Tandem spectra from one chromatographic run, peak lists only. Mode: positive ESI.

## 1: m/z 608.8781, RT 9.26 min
104.100 0.072
132.988 0.087
158.962 0.102
200.952 1.000
201.956 0.172
226.954 0.095
238.175 0.069
249.146 0.090
268.942 0.085
277.130 0.069
311.926 0.085
336.927 0.239
378.910 0.072
393.288 0.077
420.879 0.082
431.918 0.066
446.902 0.067
607.193 0.090

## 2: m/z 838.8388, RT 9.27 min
129.993 0.116
158.965 0.173
173.074 0.149
218.114 0.142
226.954 0.853
243.943 0.142
362.929 1.000
365.720 0.128
412.175 0.133
430.918 0.646
431.904 0.166
469.315 0.120
498.895 0.313
566.888 0.241
567.902 0.123
647.283 0.113
718.840 0.113
821.520 0.137

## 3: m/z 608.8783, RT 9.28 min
158.959 0.103
200.952 1.000
201.963 0.124
221.967 0.132
226.954 0.165
235.134 0.107
249.165 0.109
264.929 0.118
269.945 0.105
297.286 0.114
306.927 0.101
320.861 0.136
336.924 0.380
375.933 0.105
378.918 0.103
547.365 0.101
555.258 0.109
605.258 0.116

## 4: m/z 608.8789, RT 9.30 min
200.953 0.992
202.973 0.172
226.953 0.254
242.935 0.153
245.947 0.189
268.947 0.206
279.192 0.155
294.940 0.155
321.250 0.167
329.243 0.161
336.927 1.000
362.930 0.308
404.859 0.155
404.915 0.359
430.914 0.161
438.508 0.150
514.899 0.206
606.393 0.161

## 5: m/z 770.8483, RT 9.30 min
158.966 0.271
184.071 0.147
184.115 0.117
200.951 0.102
226.952 1.000
255.985 0.093
294.937 0.237
297.290 0.089
299.126 0.126
362.931 0.367
398.887 0.087
404.912 0.089
413.296 0.108
430.911 0.442
431.890 0.083
432.915 0.083
598.872 0.083
706.485 0.115

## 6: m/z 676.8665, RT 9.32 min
158.964 0.214
200.952 1.000
201.958 0.163
226.954 0.374
268.958 0.282
336.927 0.706
337.925 0.145
338.081 0.151
345.206 0.184
362.935 0.193
393.293 0.175
393.326 0.184
401.925 0.154
404.914 0.525
409.155 0.163
461.896 0.157
537.369 0.145
609.424 0.181

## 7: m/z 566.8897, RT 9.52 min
119.085 0.061
123.114 0.110
146.108 0.056
158.965 0.359
159.973 0.056
173.129 0.061
183.115 0.051
200.951 0.062
214.173 0.052
226.952 1.000
227.951 0.088
241.161 0.062
266.214 0.059
294.936 0.055
323.244 0.053
355.240 0.054
362.853 0.054
476.364 0.093

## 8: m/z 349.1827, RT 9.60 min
249.131 0.045
263.151 0.140
321.324 0.156
347.212 0.123
349.186 1.000

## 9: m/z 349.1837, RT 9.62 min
204.171 0.143
216.044 0.150
261.153 0.098
267.078 0.108
270.053 0.141
281.110 0.152
331.196 0.105
349.186 1.000

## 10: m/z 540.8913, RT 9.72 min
129.986 0.125
158.963 0.211
162.046 0.109
174.948 0.142
181.078 0.089
200.951 1.000
201.959 0.132
226.951 0.190
265.950 0.085
265.973 0.101
266.044 0.119
270.979 0.077
291.909 0.134
294.854 0.111
301.179 0.075
353.313 0.101
498.428 0.101
538.609 0.099

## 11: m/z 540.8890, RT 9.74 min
107.080 0.107
108.952 0.101
134.015 0.121
134.999 0.117
158.970 0.127
173.081 0.115
200.953 1.000
201.960 0.103
226.953 0.179
237.960 0.105
243.943 0.105
292.028 0.119
305.245 0.101
310.931 0.139
378.930 0.127
481.246 0.103
503.422 0.127
538.845 0.113

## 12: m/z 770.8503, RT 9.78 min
158.961 0.129
184.075 0.071
193.074 0.075
226.951 1.000
294.939 0.264
296.025 0.079
362.926 0.527
363.928 0.070
404.907 0.082
415.204 0.075
428.871 0.070
430.918 0.352
431.075 0.097
431.917 0.136
446.899 0.071
498.900 0.229
634.900 0.073
706.468 0.086

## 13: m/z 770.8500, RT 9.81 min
158.964 0.270
226.952 0.936
294.938 0.126
310.930 0.154
362.928 1.000
366.666 0.126
370.265 0.131
430.915 0.854
431.915 0.208
432.902 0.131
498.906 0.540
499.896 0.131
566.894 0.409
608.860 0.126
634.876 0.221
657.753 0.139
693.847 0.139
702.850 0.141

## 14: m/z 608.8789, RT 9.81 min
158.966 0.106
200.952 1.000
200.985 0.101
201.956 0.085
202.954 0.112
226.956 0.284
227.949 0.087
228.954 0.087
242.931 0.095
265.961 0.118
268.936 0.094
301.216 0.094
308.107 0.087
336.931 0.244
378.916 0.097
380.929 0.095
383.162 0.090
411.248 0.099

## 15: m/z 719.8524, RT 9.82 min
158.963 0.360
226.954 1.000
239.970 0.173
242.926 0.173
243.941 0.205
244.909 0.164
265.971 0.167
310.925 0.451
336.926 0.177
362.929 0.306
378.916 0.344
384.199 0.167
446.903 0.306
447.911 0.227
467.521 0.177
540.898 0.167
667.867 0.183
686.449 0.205

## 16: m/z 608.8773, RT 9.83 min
135.010 0.091
158.964 0.195
159.967 0.091
200.953 1.000
202.956 0.149
226.950 0.293
243.943 0.107
249.171 0.091
265.959 0.182
270.965 0.089
279.118 0.089
320.853 0.111
336.923 0.331
378.900 0.195
404.925 0.091
434.884 0.091
447.891 0.091
473.350 0.087

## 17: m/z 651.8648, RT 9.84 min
107.966 0.162
136.111 0.138
158.962 0.323
226.953 1.000
227.960 0.180
242.930 0.154
243.942 0.175
284.924 0.135
297.272 0.194
357.180 0.159
378.918 0.271
394.304 0.170
404.904 0.135
509.468 0.162
582.257 0.133
622.903 0.156
648.432 0.186
648.645 0.133

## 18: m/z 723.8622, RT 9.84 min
134.996 0.178
158.962 0.162
184.071 0.209
200.945 0.156
215.138 0.190
226.951 1.000
336.935 0.162
362.927 0.295
368.167 0.165
383.215 0.165
396.896 0.165
404.898 0.184
447.891 0.206
467.876 0.184
608.884 0.156
634.660 0.168
676.883 0.156
685.423 0.248

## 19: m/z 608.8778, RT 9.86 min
129.986 0.102
158.960 0.143
200.950 1.000
201.952 0.081
202.958 0.070
226.952 0.345
257.064 0.079
265.959 0.072
269.861 0.104
271.118 0.085
310.914 0.076
336.927 0.301
362.927 0.116
363.150 0.085
404.896 0.067
409.208 0.107
431.320 0.090
606.367 0.087

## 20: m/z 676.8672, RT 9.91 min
174.934 0.136
200.949 0.281
226.952 0.578
244.913 0.138
247.176 0.161
265.961 0.261
270.980 0.198
294.936 0.249
320.955 0.138
336.924 1.000
337.928 0.136
401.284 0.136
404.908 0.533
431.911 0.146
442.866 0.138
472.908 0.342
600.832 0.148
674.388 0.141

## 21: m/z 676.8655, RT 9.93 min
133.021 0.191
202.001 0.172
227.007 0.636
228.020 0.169
266.025 0.282
267.041 0.179
271.048 0.219
309.162 0.160
311.227 0.166
337.011 0.451
363.005 0.263
405.013 1.000
448.010 0.169
473.014 0.429
475.058 0.210
648.090 0.188
668.018 0.194
675.141 0.182

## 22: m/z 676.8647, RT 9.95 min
159.041 0.456
161.044 0.149
193.180 0.164
201.049 0.884
222.074 0.161
227.059 0.757
228.061 0.249
266.090 0.392
269.076 0.188
337.091 1.000
338.096 0.368
363.107 0.155
405.104 0.307
431.127 0.149
447.121 0.164
449.090 0.201
466.753 0.185
608.212 0.170

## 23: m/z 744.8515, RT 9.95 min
159.039 0.546
227.060 1.000
240.090 0.198
295.075 0.198
337.089 0.593
363.099 0.491
379.091 0.267
399.404 0.198
402.136 0.271
405.109 0.374
431.124 0.436
470.145 0.231
473.129 0.692
481.496 0.198
541.146 0.205
584.159 0.194
609.163 0.264
703.181 0.234

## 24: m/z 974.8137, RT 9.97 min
159.041 0.165
227.061 1.000
231.099 0.203
266.082 0.174
295.068 0.177
363.101 0.306
431.121 0.729
432.126 0.148
499.140 0.268
567.167 0.552
599.121 0.223
602.444 0.165
632.066 0.155
635.193 0.332
703.201 0.255
784.972 0.165
785.184 0.171
907.244 0.245

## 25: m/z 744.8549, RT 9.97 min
165.175 0.159
201.048 1.000
217.030 0.179
227.060 0.714
266.095 0.188
302.041 0.191
310.124 0.188
337.089 0.850
357.349 0.156
363.101 0.324
405.111 0.301
431.119 0.257
447.105 0.205
473.133 0.266
474.057 0.162
541.148 0.165
583.130 0.153
603.783 0.171

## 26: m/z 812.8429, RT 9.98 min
150.198 0.181
217.021 0.174
219.017 0.181
227.063 1.000
363.104 0.217
402.125 0.184
405.111 0.656
431.121 0.227
432.130 0.207
445.444 0.201
473.132 0.495
499.141 0.234
541.149 0.344
543.241 0.231
606.202 0.181
609.166 0.431
635.168 0.211
677.181 0.187

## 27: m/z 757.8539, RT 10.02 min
158.959 0.238
200.962 0.173
226.950 1.000
227.952 0.187
265.972 0.170
352.901 0.190
393.290 0.218
420.880 0.289
421.934 0.228
469.937 0.187
472.896 0.337
475.055 0.194
486.905 0.180
488.881 0.275
652.881 0.177
693.861 0.177
702.849 0.201
755.693 0.167

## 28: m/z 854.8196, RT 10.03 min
107.963 0.201
158.970 0.216
226.948 1.000
336.939 0.198
362.923 0.341
430.918 0.359
447.902 0.286
448.891 0.205
515.890 0.212
579.898 0.300
583.863 0.275
583.876 0.260
634.878 0.205
677.839 0.223
692.797 0.209
719.875 0.275
784.584 0.392
803.775 0.231

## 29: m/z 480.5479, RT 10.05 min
129.984 0.113
137.129 0.110
200.953 0.080
223.097 0.122
241.017 0.085
275.151 0.122
301.213 0.110
317.166 0.094
323.142 0.160
330.253 0.169
350.955 0.099
379.142 0.085
404.204 0.115
413.270 0.096
440.282 0.099
456.103 0.092
478.268 0.096
480.547 1.000

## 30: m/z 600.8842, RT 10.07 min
107.970 0.158
226.952 1.000
227.953 0.174
243.938 0.156
261.153 0.161
294.945 0.161
362.932 0.440
366.894 0.145
369.885 0.172
375.217 0.164
394.961 0.169
430.915 0.429
432.928 0.153
447.908 0.169
487.986 0.193
498.888 0.239
566.887 0.158
598.438 0.190

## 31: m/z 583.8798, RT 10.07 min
106.950 0.130
107.968 0.135
158.962 0.367
171.063 0.138
174.942 0.138
176.965 0.181
189.044 0.125
200.956 0.125
226.951 1.000
226.985 0.143
227.952 0.138
250.169 0.122
259.910 0.135
262.890 0.168
309.979 0.135
338.201 0.138
355.104 0.166
549.375 0.125

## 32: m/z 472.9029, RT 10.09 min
109.104 0.155
129.985 0.129
132.968 0.161
135.000 0.460
158.964 0.549
174.954 0.164
200.955 1.000
202.963 0.101
226.952 0.281
227.953 0.129
229.012 0.136
232.910 0.129
233.111 0.170
244.978 0.158
280.965 0.164
330.886 0.142
471.286 0.151
471.323 0.129

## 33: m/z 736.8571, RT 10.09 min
158.967 0.433
226.951 1.000
227.962 0.187
289.160 0.216
294.945 0.252
336.922 0.177
360.345 0.190
362.930 0.321
363.920 0.193
381.299 0.184
430.917 0.328
447.911 0.292
464.902 0.200
498.905 0.272
533.861 0.203
566.883 0.357
634.891 0.210
702.859 0.289

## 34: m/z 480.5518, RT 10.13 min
90.976 0.093
140.960 0.077
173.084 0.069
226.952 0.096
235.126 0.085
237.116 0.080
237.147 0.107
256.294 0.064
285.179 0.076
342.283 0.080
371.168 0.064
374.388 0.057
376.212 0.074
408.270 0.076
413.267 0.069
438.340 0.079
446.751 0.093
480.550 1.000

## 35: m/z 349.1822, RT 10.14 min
164.934 0.158
179.113 0.088
221.149 0.131
257.040 0.136
261.150 0.163
288.158 0.136
305.172 0.083
305.235 0.158
347.216 0.118
347.253 0.095
349.185 1.000

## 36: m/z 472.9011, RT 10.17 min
129.984 0.279
135.006 0.356
158.961 0.511
175.958 0.205
197.977 0.201
200.952 1.000
201.860 0.210
226.952 0.269
230.927 0.192
239.963 0.247
243.950 0.164
265.970 0.260
289.017 0.301
294.941 0.187
407.301 0.192
413.316 0.164
471.336 0.169
471.384 0.183

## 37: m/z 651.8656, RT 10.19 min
158.963 0.313
200.957 0.129
226.951 1.000
242.930 0.265
243.945 0.120
264.932 0.125
270.979 0.122
283.112 0.138
291.083 0.120
294.936 0.120
312.122 0.125
312.974 0.127
336.938 0.120
362.923 0.172
375.925 0.127
463.881 0.127
467.204 0.143
643.394 0.127

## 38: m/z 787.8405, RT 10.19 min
108.946 0.163
158.963 0.329
174.950 0.147
200.950 0.155
226.951 1.000
227.951 0.144
243.939 0.326
310.931 0.291
360.267 0.144
362.925 0.351
378.911 0.440
430.918 0.217
447.902 0.418
514.884 0.147
519.866 0.144
567.890 0.147
580.467 0.155
786.131 0.163

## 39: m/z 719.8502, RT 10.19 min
158.963 0.167
184.074 0.169
200.954 0.247
226.949 1.000
227.950 0.161
242.931 0.353
243.942 0.347
265.957 0.169
270.969 0.186
283.112 0.167
310.926 0.306
311.932 0.222
336.925 0.275
362.926 0.275
379.902 0.164
430.918 0.203
466.215 0.150
597.001 0.147

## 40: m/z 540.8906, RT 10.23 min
129.990 0.174
130.106 0.151
135.000 0.174
159.971 0.185
200.950 1.000
202.955 0.134
215.136 0.137
226.952 0.205
228.951 0.128
252.865 0.122
265.957 0.171
266.981 0.154
268.939 0.137
270.980 0.154
278.182 0.142
281.288 0.199
365.089 0.131
500.270 0.137

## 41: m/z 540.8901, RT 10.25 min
106.948 0.101
132.990 0.160
158.962 0.127
197.978 0.226
200.951 1.000
201.046 0.104
226.948 0.379
268.968 0.118
270.979 0.141
294.943 0.136
320.857 0.115
336.931 0.155
386.197 0.134
393.305 0.160
404.033 0.094
437.203 0.101
496.209 0.099
498.242 0.113

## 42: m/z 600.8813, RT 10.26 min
158.965 0.534
200.956 0.201
216.919 0.149
226.950 1.000
265.960 0.178
270.969 0.149
277.133 0.178
294.943 0.233
336.920 0.149
362.925 0.265
394.896 0.314
397.174 0.197
404.898 0.149
430.913 0.356
483.882 0.172
488.877 0.165
498.898 0.278
566.882 0.307

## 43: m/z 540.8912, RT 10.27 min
90.978 0.095
123.041 0.091
129.987 0.088
158.965 0.398
161.057 0.108
173.076 0.111
197.082 0.106
197.977 0.104
200.952 1.000
201.956 0.086
224.879 0.084
226.950 0.382
243.940 0.118
265.959 0.088
268.948 0.102
311.933 0.136
347.112 0.088
477.408 0.084

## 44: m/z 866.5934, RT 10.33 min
226.950 0.518
336.936 0.151
362.926 0.231
362.952 0.162
363.937 0.219
419.985 0.146
430.912 0.245
474.941 0.125
498.906 0.129
529.874 0.139
592.381 0.129
624.849 0.129
676.851 0.127
702.863 0.132
798.604 1.000
799.608 0.680
800.612 0.127
820.589 0.134

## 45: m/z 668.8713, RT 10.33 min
158.965 0.199
226.952 1.000
294.941 0.323
295.937 0.112
362.934 0.172
398.929 0.089
430.911 0.369
465.213 0.124
467.269 0.104
488.877 0.114
498.901 0.101
499.913 0.091
530.887 0.101
551.414 0.099
572.883 0.141
579.911 0.126
634.880 0.222
667.343 0.110

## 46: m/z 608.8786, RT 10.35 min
158.960 0.238
200.954 0.819
226.952 0.484
265.962 0.186
266.961 0.157
311.922 0.147
325.024 0.157
336.926 1.000
381.231 0.199
402.935 0.199
404.914 0.484
430.912 0.223
430.955 0.154
472.897 0.236
473.914 0.186
542.432 0.141
571.198 0.141
607.302 0.144

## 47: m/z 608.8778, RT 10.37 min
158.963 0.163
182.931 0.140
200.950 0.774
226.950 0.454
235.140 0.150
242.934 0.130
268.940 0.140
294.939 0.133
336.927 1.000
362.926 0.273
367.186 0.160
404.909 0.554
430.921 0.283
441.930 0.145
443.932 0.185
447.230 0.158
472.897 0.138
511.914 0.133

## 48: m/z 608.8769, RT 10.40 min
90.976 0.294
158.967 0.190
200.952 0.658
226.950 0.304
252.965 0.187
265.958 0.342
266.932 0.196
270.979 0.199
271.976 0.193
336.925 0.975
362.920 0.260
404.919 1.000
406.943 0.187
407.980 0.209
472.914 0.240
521.201 0.171
541.418 0.326
566.897 0.180

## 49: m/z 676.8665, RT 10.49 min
158.960 0.174
226.953 0.595
266.962 0.193
336.926 1.000
338.941 0.174
360.336 0.199
362.928 0.196
401.932 0.302
404.921 0.666
406.944 0.206
424.875 0.164
432.937 0.180
448.904 0.167
472.898 0.248
474.799 0.177
502.888 0.187
515.891 0.228
541.397 0.180

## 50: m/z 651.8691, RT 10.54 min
106.950 0.135
125.100 0.115
174.934 0.123
200.951 0.176
226.948 1.000
242.925 0.184
243.943 0.108
265.960 0.106
289.134 0.112
294.935 0.119
336.931 0.110
359.180 0.125
362.936 0.164
378.925 0.112
379.912 0.196
603.207 0.112
649.313 0.104
650.333 0.110

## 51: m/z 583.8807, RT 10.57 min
107.964 0.117
128.949 0.092
158.962 0.291
174.938 0.205
175.952 0.092
184.888 0.111
216.922 0.113
226.952 1.000
227.951 0.092
242.921 0.139
243.943 0.260
265.964 0.146
287.057 0.139
298.306 0.115
309.099 0.104
311.132 0.098
356.996 0.098
401.928 0.096

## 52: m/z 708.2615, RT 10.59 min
158.964 0.243
160.966 0.187
200.956 0.249
226.952 1.000
228.958 0.187
242.932 0.178
243.944 0.175
294.944 0.234
300.093 0.161
362.921 0.175
498.901 0.290
569.308 0.158
660.557 0.175
667.240 0.944
668.242 0.292
669.232 0.275
670.246 0.152
705.455 0.161

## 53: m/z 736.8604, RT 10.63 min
226.952 1.000
242.928 0.175
294.926 0.149
353.103 0.178
359.176 0.195
362.933 0.640
389.266 0.191
430.909 0.555
447.913 0.158
459.877 0.168
463.885 0.274
494.554 0.175
495.562 0.149
566.892 0.380
567.906 0.152
597.862 0.155
646.452 0.168
702.870 0.409

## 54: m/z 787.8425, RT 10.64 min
158.967 0.330
226.950 1.000
242.926 0.221
244.925 0.182
311.930 0.173
362.927 0.176
378.896 0.165
401.938 0.182
430.912 0.279
446.904 0.307
447.901 0.243
469.929 0.204
472.891 0.165
498.913 0.229
514.954 0.162
529.265 0.179
634.874 0.251
635.900 0.168

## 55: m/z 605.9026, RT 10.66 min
106.950 0.207
158.962 0.226
200.952 1.000
218.914 0.195
226.949 0.331
227.947 0.203
243.932 0.274
265.964 0.812
268.938 0.192
289.907 0.222
334.925 0.207
336.926 0.478
401.928 0.203
404.918 0.248
463.371 0.203
518.415 0.207
523.256 0.195
603.437 0.203

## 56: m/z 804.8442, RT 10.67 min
123.012 0.191
158.968 0.201
175.031 0.208
226.948 0.611
227.948 0.252
286.958 0.188
294.939 0.688
362.922 1.000
381.295 0.188
430.911 0.248
446.880 0.188
498.898 0.416
531.110 0.208
566.884 0.456
601.248 0.195
608.870 0.228
634.880 0.302
770.835 0.339

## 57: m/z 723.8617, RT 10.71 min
129.991 0.146
158.961 0.120
200.950 0.113
226.951 1.000
270.979 0.113
304.216 0.139
336.917 0.125
363.937 0.141
364.927 0.160
447.912 0.155
492.444 0.116
494.572 0.127
495.560 0.137
498.906 0.211
566.891 0.139
608.874 0.120
685.434 0.137
687.927 0.123

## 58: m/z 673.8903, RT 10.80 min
158.959 0.273
200.949 0.844
226.947 1.000
249.170 0.169
265.957 0.546
266.966 0.153
268.963 0.139
302.204 0.134
333.944 0.131
336.930 0.418
337.927 0.131
393.301 0.188
420.880 0.137
430.909 0.290
469.976 0.137
472.899 0.142
495.550 0.137
498.883 0.148

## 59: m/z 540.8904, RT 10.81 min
135.005 0.144
191.111 0.155
197.973 0.180
200.952 1.000
202.997 0.155
216.918 0.144
265.964 0.349
266.957 0.146
268.943 0.155
270.965 0.166
294.936 0.152
336.925 0.462
337.940 0.175
430.924 0.158
446.909 0.166
538.381 0.169
538.598 0.161
539.347 0.146

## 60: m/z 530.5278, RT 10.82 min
123.122 0.160
151.026 0.133
158.962 0.451
216.936 0.118
226.950 1.000
234.127 0.081
256.959 0.101
258.912 0.094
294.939 0.096
313.205 0.101
342.266 0.113
343.280 0.091
362.931 0.118
393.293 0.108
405.153 0.086
408.899 0.086
482.371 0.113
496.385 0.084

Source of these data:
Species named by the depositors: Scleractinia
Mass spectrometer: maXis
Preparation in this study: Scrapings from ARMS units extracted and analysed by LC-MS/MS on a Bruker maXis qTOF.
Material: ARMS unit scrapings
Method: maXis qTOF LC-MS
Setting: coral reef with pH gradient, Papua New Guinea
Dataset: Papua New Guinea pH gradient ARMS
MassIVE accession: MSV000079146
